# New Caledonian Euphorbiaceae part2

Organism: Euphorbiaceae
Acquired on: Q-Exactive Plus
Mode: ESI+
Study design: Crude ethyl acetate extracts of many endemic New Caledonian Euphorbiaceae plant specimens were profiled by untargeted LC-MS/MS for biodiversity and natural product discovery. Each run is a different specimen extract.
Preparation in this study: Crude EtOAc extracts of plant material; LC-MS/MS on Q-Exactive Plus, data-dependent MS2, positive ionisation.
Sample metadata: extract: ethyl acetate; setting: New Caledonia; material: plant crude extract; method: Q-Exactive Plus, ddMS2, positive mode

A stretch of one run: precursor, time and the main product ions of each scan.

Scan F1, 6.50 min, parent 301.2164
301.2162, 100%
163.0754, 86%
123.1171, 71%
213.1274, 12%
205.1225, 9%
259.1693, 8%
241.1585, 7%
171.0806, 7%
83.0861, 7%
164.0789, 5%
199.1117, 5%
217.1224, 5%
124.1203, 5%
69.0705, 4%
81.0705, 4%
233.1541, 4%
55.0550, 4%
283.2061, 4%
227.1430, 3%
185.0961, 3%
95.0859, 2%
175.0759, 2%

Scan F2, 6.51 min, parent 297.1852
297.1848, 100%
227.1065, 23%
213.0910, 10%
241.1222, 8%
201.0910, 8%
173.0597, 7%
69.0704, 7%
83.0861, 6%
255.1377, 5%
215.1065, 5%
55.0549, 4%
229.1224, 4%
187.0752, 4%
200.0828, 3%
228.1102, 3%
161.0595, 2%
186.0672, 2%
199.0748, 2%
95.0859, 2%
109.1014, 2%
212.0825, 2%
81.0703, 2%

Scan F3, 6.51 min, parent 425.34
95.0859, 100%
109.1014, 74%
121.1014, 72%
425.3405, 68%
135.1168, 65%
81.0704, 59%
107.0858, 59%
119.0856, 58%
147.1167, 56%
191.1792, 48%
161.1326, 48%
189.1636, 46%
105.0702, 46%
133.1012, 46%
149.1325, 45%
123.1170, 42%
175.1480, 41%
163.1482, 32%
93.0704, 31%
69.0704, 31%
137.1325, 30%
159.1169, 30%

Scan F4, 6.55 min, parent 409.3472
95.0861, 100%
187.1484, 100%
121.1015, 85%
107.0860, 76%
135.1170, 71%
201.1639, 67%
161.1327, 67%
81.0704, 63%
119.0859, 61%
133.1013, 59%
145.1014, 56%
109.1016, 55%
147.1172, 47%
189.1639, 46%
159.1171, 44%
149.1326, 42%
163.1484, 37%
123.1172, 35%
105.0704, 34%
93.0706, 34%
131.0857, 34%
175.1484, 31%

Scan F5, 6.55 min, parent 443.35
95.0861, 100%
97.1017, 85%
181.1589, 82%
109.1016, 76%
201.1642, 68%
135.1170, 65%
121.1015, 61%
81.0705, 50%
107.0860, 46%
123.1171, 44%
133.1015, 44%
209.1536, 43%
137.1327, 42%
69.0706, 42%
149.1327, 41%
125.0965, 41%
119.0859, 39%
147.1172, 37%
161.1326, 36%
191.1797, 36%
163.1484, 32%
149.0962, 30%

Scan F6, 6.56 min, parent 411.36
95.0861, 100%
137.1328, 70%
81.0706, 69%
109.1017, 47%
135.1171, 34%
121.1016, 33%
107.0860, 32%
69.0706, 27%
147.1171, 26%
119.0860, 25%
123.1174, 24%
133.1015, 23%
161.1328, 22%
149.1328, 21%
145.1014, 19%
187.1487, 18%
163.1484, 17%
93.0705, 15%
175.1488, 15%
189.1644, 15%
159.1171, 15%
83.0862, 14%

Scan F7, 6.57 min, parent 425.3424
203.1433, 100%
95.0860, 46%
109.1016, 31%
81.0704, 30%
425.3416, 29%
135.1171, 27%
107.0859, 26%
121.1014, 25%
119.0858, 22%
133.1013, 22%
149.1328, 21%
191.1796, 20%
123.1171, 19%
147.1170, 19%
189.1641, 19%
175.1481, 17%
217.1589, 17%
161.1326, 17%
69.0706, 15%
407.3310, 15%
137.1326, 14%
173.1327, 14%

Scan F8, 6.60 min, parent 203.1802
203.1801, 100%
147.1173, 67%
133.1017, 51%
95.0862, 51%
109.1018, 36%
161.1330, 32%
107.0862, 31%
119.0861, 31%
105.0705, 24%
121.1018, 22%
81.0706, 19%
175.1487, 12%
69.0707, 11%
93.0706, 11%
123.1172, 6%
91.0550, 6%
67.0551, 6%
148.1207, 5%
135.1175, 5%
55.0551, 5%
84.9605, 5%
83.0862, 5%

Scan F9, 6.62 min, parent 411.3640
95.0862, 100%
81.0707, 74%
109.1019, 60%
137.1329, 59%
121.1019, 56%
135.1173, 55%
107.0862, 51%
149.1330, 40%
64.0819, 39%
147.1172, 36%
163.1487, 36%
123.1174, 36%
161.1330, 35%
189.1646, 31%
133.1016, 29%
93.0706, 28%
119.0862, 26%
175.1488, 25%
105.0706, 21%
177.1648, 20%
203.1806, 20%
187.1489, 19%

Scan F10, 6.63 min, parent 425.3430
95.0862, 100%
137.1330, 66%
81.0707, 64%
109.1019, 56%
123.1173, 38%
121.1018, 32%
107.0862, 30%
135.1173, 27%
69.0707, 27%
133.1017, 24%
187.1488, 24%
119.0860, 23%
149.1331, 23%
64.0702, 22%
147.1171, 20%
161.1332, 20%
175.1486, 20%
199.1490, 20%
105.0705, 19%
93.0707, 19%
425.3482, 19%
189.1642, 19%

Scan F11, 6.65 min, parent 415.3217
191.1433, 100%
95.0861, 95%
135.1172, 77%
121.1015, 76%
173.1328, 75%
109.1017, 69%
149.1328, 66%
159.1171, 63%
177.1277, 62%
147.1171, 60%
107.0860, 51%
81.0706, 45%
133.1015, 43%
189.1640, 41%
119.0860, 40%
205.1591, 40%
163.1483, 37%
161.1328, 35%
195.1384, 35%
163.1119, 34%
187.1486, 34%
397.3108, 32%

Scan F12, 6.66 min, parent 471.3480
425.3423, 100%
205.1591, 49%
201.1642, 40%
329.2482, 28%
407.3317, 25%
187.1485, 24%
426.3457, 21%
355.2633, 17%
133.1015, 15%
203.1798, 14%
95.0861, 14%
189.1643, 13%
119.0858, 13%
163.1120, 12%
147.1170, 11%
121.1016, 11%
255.2112, 11%
107.0860, 10%
109.1018, 10%
161.1325, 9%
175.1487, 9%
177.1641, 9%

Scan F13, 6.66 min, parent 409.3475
95.0862, 100%
81.0706, 74%
189.1644, 69%
109.1017, 61%
135.1171, 61%
121.1017, 61%
107.0861, 58%
137.1328, 55%
133.1017, 54%
187.1486, 53%
119.0861, 48%
145.1015, 44%
123.1173, 41%
149.1329, 41%
201.1641, 40%
161.1329, 39%
147.1172, 35%
69.0707, 32%
163.1487, 30%
175.1488, 30%
159.1172, 29%
93.0705, 28%

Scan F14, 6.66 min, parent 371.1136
217.0500, 100%
167.0707, 84%
107.0497, 75%
299.0919, 16%
79.0550, 14%
161.0600, 12%
124.0524, 10%
218.0533, 8%
293.0812, 8%
123.0445, 5%
279.0657, 5%
152.0470, 5%
271.1337, 5%
353.1019, 5%
168.0741, 4%
125.0605, 4%
108.0532, 4%
321.0762, 4%
338.0783, 4%
265.0864, 4%
307.0603, 3%
310.0845, 3%

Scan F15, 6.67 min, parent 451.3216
217.1591, 100%
233.1540, 96%
175.1485, 65%
451.3214, 61%
105.0704, 51%
119.0860, 36%
187.1485, 35%
405.3164, 33%
189.1641, 32%
95.0861, 28%
199.1483, 26%
109.1017, 25%
201.1643, 24%
121.1015, 24%
133.1014, 24%
145.1015, 23%
107.0861, 23%
135.1172, 22%
433.3108, 21%
161.1327, 21%
177.1643, 19%
163.1483, 18%

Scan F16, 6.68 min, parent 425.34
425.3431, 100%
95.0864, 95%
109.1019, 70%
161.1331, 65%
121.1020, 63%
135.1174, 61%
81.0707, 54%
149.1332, 53%
191.1804, 53%
135.0812, 53%
147.1175, 52%
107.0863, 49%
133.1019, 46%
119.0863, 45%
189.1649, 44%
123.1176, 38%
105.0706, 38%
187.1490, 35%
175.1489, 29%
137.1331, 28%
163.1491, 27%
93.0707, 25%

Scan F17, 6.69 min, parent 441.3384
95.0863, 100%
121.1019, 67%
109.1020, 59%
189.1647, 53%
135.1176, 52%
107.0863, 48%
159.1175, 47%
81.0708, 45%
191.1804, 43%
133.1019, 42%
147.1175, 42%
173.1333, 39%
149.1333, 38%
161.1333, 34%
123.1175, 34%
119.0862, 33%
145.1017, 30%
219.1390, 29%
163.1488, 27%
93.0707, 27%
175.1489, 26%
187.1486, 25%

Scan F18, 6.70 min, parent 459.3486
95.0865, 100%
109.1021, 71%
135.1176, 68%
107.0865, 62%
121.1020, 60%
147.1177, 44%
161.1335, 43%
149.1332, 42%
81.0709, 42%
123.1177, 41%
191.1808, 39%
119.0862, 36%
159.1180, 35%
133.1021, 34%
189.1649, 33%
173.1336, 32%
163.1492, 32%
175.1495, 29%
93.0708, 29%
69.0710, 27%
105.0709, 26%
426.3515, 26%

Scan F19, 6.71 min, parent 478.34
478.3420, 100%
65.9048, 8%
65.9012, 3%
109.1018, 2%

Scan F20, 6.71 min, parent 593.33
139.9891, 100%
116.9732, 71%
449.2389, 48%
447.2231, 20%
436.2313, 16%
463.2552, 12%
434.2138, 11%
475.2405, 7%
450.2433, 7%
98.9625, 6%
529.2874, 6%
57.9360, 5%
418.1831, 5%
448.2255, 4%
511.2768, 4%
432.2019, 4%
445.2092, 4%
513.2522, 3%
466.2048, 3%
433.2067, 3%
467.2505, 3%
495.2426, 3%

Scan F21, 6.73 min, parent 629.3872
419.2217, 100%
461.2685, 28%
420.2251, 16%
459.2530, 10%
462.2724, 5%
64.0864, 4%
433.2379, 4%
571.3039, 3%
569.3286, 2%
135.1171, 2%
109.1015, 2%
415.2633, 2%
460.2558, 2%
572.3084, 2%
293.1532, 2%
541.3309, 2%
373.2156, 1%
587.3318, 1%
526.3030, 1%
471.2522, 1%
586.3250, 1%

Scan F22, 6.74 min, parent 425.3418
69.0705, 100%
95.0859, 67%
81.0704, 54%
121.1014, 44%
109.1014, 43%
107.0858, 41%
83.0861, 41%
135.1169, 38%
119.0857, 28%
161.1324, 28%
93.0703, 27%
123.1171, 26%
137.1326, 25%
133.1013, 24%
147.1169, 24%
191.1796, 23%
175.1481, 23%
149.1324, 21%
57.0706, 21%
199.1116, 21%
189.1639, 20%
105.0703, 20%

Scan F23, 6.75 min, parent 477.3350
477.3405, 100%
93.0705, 5%
95.0864, 5%
303.1746, 5%
186.1527, 4%

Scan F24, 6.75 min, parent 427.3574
95.0860, 100%
137.1325, 83%
81.0704, 78%
69.0705, 46%
109.1016, 44%
121.1014, 33%
123.1170, 33%
107.0859, 32%
135.1169, 30%
149.1325, 23%
133.1012, 23%
83.0860, 19%
119.0857, 17%
161.1326, 16%
145.1012, 15%
93.0703, 15%
159.1171, 15%
147.1173, 13%
67.0549, 13%
57.0706, 13%
173.1325, 12%
213.1647, 12%

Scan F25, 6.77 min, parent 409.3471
95.0861, 100%
81.0705, 77%
137.1327, 61%
109.1017, 56%
121.1016, 56%
107.0860, 55%
187.1485, 54%
135.1171, 54%
201.1644, 41%
161.1328, 39%
119.0859, 37%
123.1172, 36%
145.1014, 36%
133.1016, 35%
147.1170, 35%
159.1174, 33%
69.0706, 32%
149.1327, 29%
105.0703, 28%
189.1640, 27%
163.1481, 26%
175.1486, 24%

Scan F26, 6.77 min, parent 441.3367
95.0861, 100%
81.0705, 69%
137.1328, 58%
109.1017, 55%
123.1172, 39%
121.1016, 35%
135.1170, 33%
107.0860, 31%
191.1798, 26%
69.0706, 25%
138.1360, 25%
96.0894, 25%
149.1326, 25%
133.1017, 23%
119.0859, 20%
159.1169, 19%
147.1172, 19%
161.1328, 18%
93.0706, 15%
163.1483, 15%
145.1013, 15%
175.1485, 15%

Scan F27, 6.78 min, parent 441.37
95.0861, 100%
137.1327, 75%
81.0705, 69%
109.1017, 47%
123.1172, 43%
138.1361, 39%
96.0894, 32%
124.1205, 21%
82.0739, 20%
69.0706, 20%
110.1050, 17%
121.1017, 16%
107.0860, 16%
83.0862, 15%
135.1171, 15%
214.1676, 13%
57.0707, 12%
213.1640, 11%
67.0550, 10%
147.1171, 10%
394.3552, 10%
149.1329, 10%

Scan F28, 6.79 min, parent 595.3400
529.2835, 100%
511.2726, 85%
531.2990, 46%
495.2412, 39%
496.2477, 25%
480.2173, 22%
512.2758, 18%
530.2874, 18%
532.3021, 9%
513.2880, 6%
513.2533, 6%
494.2331, 5%
481.2160, 4%
571.3295, 4%
497.2569, 4%
303.0899, 3%
116.9724, 3%
309.1011, 2%
450.2454, 2%
237.0436, 2%
255.0535, 2%
95.0862, 2%

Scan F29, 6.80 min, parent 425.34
95.0865, 100%
109.1022, 76%
81.0709, 75%
107.0865, 75%
205.1602, 70%
69.0709, 69%
121.1022, 63%
135.1177, 57%
133.1021, 57%
119.0865, 56%
161.1336, 51%
135.0814, 48%
123.1178, 47%
175.1493, 44%
425.3433, 43%
147.1178, 40%
203.1443, 40%
159.1179, 40%
151.1126, 39%
217.1602, 35%
187.1491, 34%
149.1334, 34%

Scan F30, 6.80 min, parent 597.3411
531.2846, 100%
513.2735, 96%
533.2999, 53%
497.2438, 49%
530.2916, 38%
512.2797, 35%
532.2947, 31%
498.2486, 29%
482.2175, 27%
514.2761, 25%
496.2458, 23%
481.2218, 11%
534.3039, 10%
515.2848, 9%
511.2709, 7%
529.2872, 6%
495.2404, 6%
499.2524, 5%
483.2210, 3%
480.2176, 2%
257.0498, 2%
554.2977, 2%

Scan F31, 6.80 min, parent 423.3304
135.0819, 100%
203.1452, 65%
95.0869, 61%
133.1026, 61%
175.1499, 60%
119.0870, 59%
107.0870, 51%
423.3302, 51%
109.1026, 47%
81.0712, 47%
121.1026, 44%
159.1184, 36%
83.0505, 35%
109.0662, 34%
161.1341, 33%
189.1656, 33%
217.1611, 31%
205.1609, 31%
135.1182, 31%
123.1183, 31%
147.1183, 29%
69.0712, 29%

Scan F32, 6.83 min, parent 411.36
95.0869, 100%
109.1026, 65%
121.1026, 62%
107.0870, 61%
81.0712, 55%
135.1182, 50%
163.1498, 48%
189.1657, 45%
149.1340, 41%
119.0870, 40%
133.1026, 38%
161.1342, 38%
147.1183, 38%
69.0712, 35%
123.1182, 32%
177.1657, 30%
175.1498, 30%
203.1814, 29%
93.0712, 29%
137.1337, 29%
229.1971, 26%
187.1502, 25%

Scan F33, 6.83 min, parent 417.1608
417.1608, 100%
98.0978, 26%
182.1558, 10%
236.0121, 5%
95.0869, 3%
69.0712, 2%
107.0868, 2%
119.0871, 2%
121.1028, 2%
147.1181, 1%
109.1024, 1%
111.0821, 1%
65.9057, 1%
105.0713, 1%
133.1028, 1%
183.1596, 1%
336.1689, 1%
149.1346, 1%
135.1185, 1%
297.2822, 1%
99.1012, 1%
161.1345, 1%

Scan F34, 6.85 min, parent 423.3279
95.0863, 100%
121.1019, 71%
107.0862, 67%
109.1019, 66%
119.0862, 62%
133.1018, 60%
175.1488, 56%
81.0707, 55%
135.1173, 54%
135.0811, 54%
189.1643, 52%
123.1173, 49%
159.1174, 46%
423.3217, 46%
161.1329, 42%
187.1488, 41%
203.1438, 40%
191.1800, 39%
201.1649, 38%
173.1331, 37%
145.1018, 36%
215.1800, 35%

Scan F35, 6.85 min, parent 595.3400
529.2843, 100%
511.2735, 89%
531.3001, 52%
495.2422, 39%
496.2489, 24%
480.2190, 22%
530.2883, 18%
512.2778, 17%
513.2842, 10%
532.3040, 9%
494.2346, 6%
481.2193, 5%
497.2549, 5%
571.3250, 3%
303.0897, 3%
116.9723, 3%
449.2336, 3%
554.3151, 2%
294.0762, 2%
237.0428, 1%
452.2609, 1%
463.2528, 1%

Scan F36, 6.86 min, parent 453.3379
189.1644, 100%
175.1488, 79%
95.0863, 70%
135.1174, 62%
119.0862, 52%
121.1019, 52%
107.0863, 44%
109.1019, 43%
453.3410, 40%
81.0706, 37%
147.1174, 36%
149.1330, 36%
203.1434, 33%
177.1643, 32%
407.3337, 32%
201.1641, 28%
161.1332, 28%
133.1017, 27%
217.1593, 26%
213.1648, 26%
105.0705, 26%
137.1332, 26%

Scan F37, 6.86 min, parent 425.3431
95.0863, 100%
121.1018, 96%
109.1019, 80%
135.1173, 78%
107.0862, 74%
81.0707, 67%
123.1173, 55%
149.0966, 50%
147.1173, 47%
149.1329, 47%
425.3429, 47%
121.0654, 45%
93.0707, 43%
133.1017, 41%
203.1437, 41%
145.1017, 40%
161.1330, 39%
119.0861, 37%
203.1802, 35%
137.1330, 35%
175.1487, 33%
177.1645, 32%

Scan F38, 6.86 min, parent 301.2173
301.2166, 100%
175.0758, 80%
123.1173, 73%
217.1228, 62%
205.1228, 54%
231.1385, 45%
179.1070, 40%
165.0912, 37%
191.1071, 35%
189.0915, 32%
259.1696, 32%
97.1019, 26%
81.0705, 25%
163.0756, 23%
203.1072, 21%
95.0862, 20%
109.1017, 18%
55.0551, 18%
69.0706, 18%
255.2115, 17%
177.0912, 14%
273.2219, 14%

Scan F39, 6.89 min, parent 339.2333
293.2276, 100%
81.0707, 93%
175.1488, 50%
145.1017, 48%
339.2332, 41%
95.0863, 35%
131.0862, 34%
197.1333, 28%
105.0707, 26%
119.0863, 22%
279.2116, 20%
161.1331, 20%
223.1483, 19%
147.1175, 16%
171.1175, 15%
201.1650, 14%
107.0862, 14%
199.1489, 14%
294.2311, 13%
324.2084, 13%
133.1019, 13%
237.1648, 12%

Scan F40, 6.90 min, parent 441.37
95.0862, 100%
81.0706, 69%
137.1329, 68%
109.1018, 48%
123.1174, 44%
138.1363, 33%
96.0896, 27%
121.1017, 24%
135.1173, 22%
107.0861, 21%
69.0707, 18%
124.1207, 17%
82.0740, 17%
110.1052, 15%
119.0861, 13%
187.1489, 13%
67.0551, 13%
133.1016, 13%
83.0863, 13%
147.1174, 12%
394.3566, 12%
149.1330, 12%

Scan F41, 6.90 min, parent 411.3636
95.0862, 100%
137.1329, 94%
81.0706, 73%
109.1018, 41%
123.1173, 27%
107.0861, 22%
121.1017, 21%
69.0707, 19%
135.1173, 19%
133.1017, 19%
119.0861, 18%
147.1173, 15%
149.1330, 15%
161.1329, 14%
187.1488, 12%
163.1487, 12%
175.1487, 11%
93.0706, 11%
105.0705, 11%
67.0551, 10%
57.0708, 10%
145.1017, 10%

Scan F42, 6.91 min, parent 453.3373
189.1641, 100%
175.1485, 84%
203.1435, 58%
95.0861, 57%
135.1171, 55%
119.0860, 51%
107.0861, 47%
121.1016, 42%
81.0706, 35%
109.1017, 33%
147.1171, 32%
217.1592, 28%
407.3324, 28%
105.0704, 28%
161.1329, 27%
149.1327, 25%
219.1746, 24%
93.0705, 24%
133.1016, 22%
177.1641, 21%
203.1794, 21%
201.1649, 21%

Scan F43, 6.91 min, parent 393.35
95.0861, 100%
109.1017, 62%
81.0706, 59%
107.0860, 53%
393.3524, 52%
147.1171, 50%
121.1016, 46%
133.1016, 42%
123.1172, 40%
69.0706, 33%
135.1172, 33%
189.1640, 31%
105.0704, 30%
203.1798, 30%
137.1327, 29%
119.0860, 29%
175.1486, 29%
269.2271, 29%
161.1328, 28%
187.1485, 27%
201.1645, 24%
149.1330, 24%

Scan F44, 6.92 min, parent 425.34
95.0862, 100%
137.1329, 68%
81.0706, 66%
109.1018, 47%
123.1173, 35%
135.1173, 30%
121.1017, 29%
107.0861, 26%
133.1016, 21%
149.1328, 21%
69.0707, 20%
147.1172, 19%
161.1327, 19%
119.0861, 17%
93.0706, 15%
201.1645, 15%
189.1642, 14%
83.0863, 14%
145.1015, 14%
159.1173, 13%
173.1330, 13%
105.0705, 12%

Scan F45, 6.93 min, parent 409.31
95.0865, 100%
81.0709, 89%
268.1836, 83%
123.1176, 74%
109.1021, 53%
107.0864, 49%
121.1020, 47%
189.1649, 47%
83.0865, 45%
137.1333, 43%
135.1177, 42%
133.1020, 41%
187.1493, 39%
69.0709, 37%
119.0863, 30%
147.1176, 29%
149.1332, 27%
201.1650, 27%
161.1333, 27%
269.1896, 25%
96.0897, 24%
163.1490, 23%

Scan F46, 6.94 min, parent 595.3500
529.2871, 100%
511.2761, 94%
465.2706, 93%
467.2863, 89%
531.3021, 63%
294.0783, 42%
495.2412, 33%
496.2494, 28%
450.2448, 25%
449.2371, 25%
262.0881, 25%
451.2545, 25%
480.2195, 24%
457.2652, 23%
530.2919, 18%
512.2819, 16%
280.0987, 16%
513.2896, 16%
466.2724, 15%
491.2610, 14%
463.2541, 14%
468.2908, 13%

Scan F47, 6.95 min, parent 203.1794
203.1795, 100%
147.1168, 57%
133.1012, 43%
95.0859, 36%
119.0857, 29%
109.1014, 25%
161.1324, 22%
107.0858, 21%
121.1013, 20%
105.0702, 19%
81.0704, 12%
175.1481, 9%
69.0705, 8%
93.0702, 8%
135.1171, 6%
55.0550, 5%
123.1169, 5%
91.0547, 5%
83.0860, 5%
148.1198, 4%
145.1015, 4%
67.0547, 4%

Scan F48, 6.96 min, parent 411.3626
95.0859, 100%
163.1479, 88%
107.0857, 58%
81.0703, 53%
149.1324, 52%
121.1013, 52%
109.1014, 50%
189.1636, 43%
177.1636, 41%
203.1793, 37%
135.1168, 32%
123.1170, 31%
175.1482, 26%
137.1324, 26%
119.0856, 25%
161.1323, 24%
187.1480, 24%
133.1012, 24%
147.1166, 24%
69.0704, 22%
191.1795, 21%
93.0703, 20%

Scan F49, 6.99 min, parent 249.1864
203.1807, 100%
133.1020, 21%
147.1177, 21%
119.0864, 16%
95.0865, 14%
204.1841, 11%
107.0865, 11%
161.1332, 10%
109.1021, 10%
121.1021, 8%
167.1078, 8%
153.0919, 8%
55.0553, 8%
64.0838, 8%
202.1689, 7%
135.1177, 7%
149.1339, 5%
69.0709, 5%
83.0866, 5%
93.0707, 5%
97.1022, 5%
175.1491, 4%

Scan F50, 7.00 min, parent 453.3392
201.1652, 100%
121.1022, 89%
95.0866, 86%
119.0865, 85%
107.0866, 81%
109.1022, 81%
175.1492, 76%
149.1335, 71%
189.1651, 69%
133.1022, 58%
187.1494, 56%
177.1650, 52%
147.1179, 49%
163.1493, 47%
407.3337, 45%
81.0709, 44%
173.1334, 43%
135.1179, 43%
159.1178, 42%
145.1022, 42%
213.1649, 40%
161.1337, 37%

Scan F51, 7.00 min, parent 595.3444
467.2862, 100%
465.2705, 54%
449.2384, 52%
294.0784, 43%
262.0883, 31%
451.2554, 25%
531.3026, 21%
468.2901, 21%
450.2458, 20%
280.0993, 20%
511.2776, 14%
261.0802, 13%
64.0813, 13%
463.2560, 12%
491.2604, 12%
281.1068, 11%
466.2749, 11%
263.0948, 10%
447.2219, 10%
245.0483, 8%
436.2286, 7%
432.1976, 7%

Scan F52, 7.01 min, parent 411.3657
95.0872, 100%
163.1504, 78%
107.0873, 65%
121.1031, 65%
109.1030, 56%
149.1345, 49%
81.0715, 43%
189.1665, 42%
135.1187, 40%
161.1347, 30%
203.1824, 29%
175.1507, 26%
177.1664, 26%
119.0873, 26%
147.1189, 25%
123.1189, 24%
133.1030, 24%
93.0717, 23%
69.0714, 18%
187.1509, 18%
191.1819, 16%
105.0718, 16%

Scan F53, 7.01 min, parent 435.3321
175.1506, 100%
435.3316, 76%
95.0872, 74%
121.1030, 74%
107.0873, 73%
163.1503, 70%
177.1662, 67%
133.1031, 65%
201.1665, 58%
389.3257, 52%
119.0873, 51%
109.1030, 50%
213.1666, 46%
189.1664, 43%
161.1347, 41%
215.1824, 40%
173.1349, 36%
145.1032, 35%
253.1984, 35%
81.0715, 34%
147.1189, 34%
149.1347, 33%

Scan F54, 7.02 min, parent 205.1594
163.1122, 100%
107.0862, 33%
121.1018, 27%
205.1594, 23%
149.1331, 15%
135.1174, 15%
95.0863, 14%
149.0966, 13%
119.0861, 13%
163.1485, 13%
187.1487, 12%
109.1019, 12%
145.1017, 10%
113.9643, 10%
93.0707, 9%
161.1329, 9%
164.1158, 8%
69.0707, 8%
123.1174, 6%
83.0863, 6%
147.1173, 6%
133.1015, 5%

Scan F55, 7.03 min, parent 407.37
163.1497, 100%
95.0869, 75%
187.1501, 69%
149.1341, 65%
81.0713, 59%
147.1183, 47%
109.1026, 44%
107.0869, 43%
121.1026, 35%
133.1026, 35%
137.1339, 32%
119.0868, 31%
123.1182, 30%
255.2133, 30%
201.1658, 29%
135.1182, 29%
269.2287, 27%
145.1026, 25%
283.2084, 24%
203.1813, 24%
173.1342, 24%
215.1816, 23%

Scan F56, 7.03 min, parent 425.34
95.0869, 100%
81.0712, 65%
137.1338, 64%
109.1026, 54%
135.1182, 39%
107.0869, 31%
123.1183, 30%
121.1025, 29%
147.1183, 26%
149.1340, 24%
133.1026, 23%
69.0712, 22%
161.1342, 21%
119.0869, 20%
189.1655, 18%
203.1814, 18%
201.1660, 16%
175.1497, 16%
191.1812, 15%
93.0712, 15%
163.1497, 15%
145.1026, 15%

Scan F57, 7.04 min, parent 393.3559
95.0869, 100%
109.1025, 62%
81.0712, 59%
393.3557, 59%
123.1182, 44%
121.1025, 41%
107.0869, 36%
137.1340, 35%
269.2287, 35%
69.0712, 34%
147.1183, 32%
187.1501, 31%
149.1339, 31%
159.1185, 30%
119.0868, 29%
133.1025, 26%
213.1655, 26%
203.1814, 24%
189.1657, 23%
135.1183, 23%
105.0712, 23%
161.1342, 22%

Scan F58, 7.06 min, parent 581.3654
257.1180, 100%
281.1545, 70%
299.1652, 66%
271.1701, 65%
256.1102, 28%
239.1075, 21%
283.2068, 10%
258.1214, 9%
229.1227, 9%
253.1598, 9%
187.1123, 9%
282.1582, 8%
300.1685, 8%
272.1735, 8%
241.0864, 7%
201.1286, 5%
147.0809, 5%
229.0872, 4%
243.1026, 4%
187.0761, 4%
109.1020, 4%
211.1121, 3%

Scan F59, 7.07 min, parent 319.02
210.9906, 100%
234.0066, 11%
192.9798, 10%
229.0012, 6%
182.9957, 6%
224.9693, 5%
211.9941, 5%
118.0419, 3%
155.0007, 3%
89.0605, 3%
83.0862, 2%
81.0707, 2%
153.9924, 2%
135.0447, 2%
109.1015, 2%
95.0862, 2%
208.9744, 2%
230.1261, 1%

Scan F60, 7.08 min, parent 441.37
95.0863, 100%
137.1330, 66%
81.0707, 62%
109.1019, 53%
203.1803, 43%
204.1836, 42%
123.1175, 41%
121.1019, 33%
135.1174, 30%
189.1645, 28%
138.1363, 26%
96.0897, 25%
107.0863, 24%
69.0707, 23%
191.1806, 21%
133.1017, 20%
149.1330, 20%
147.1174, 20%
190.1678, 18%
119.0861, 17%
192.1834, 17%
110.1051, 16%
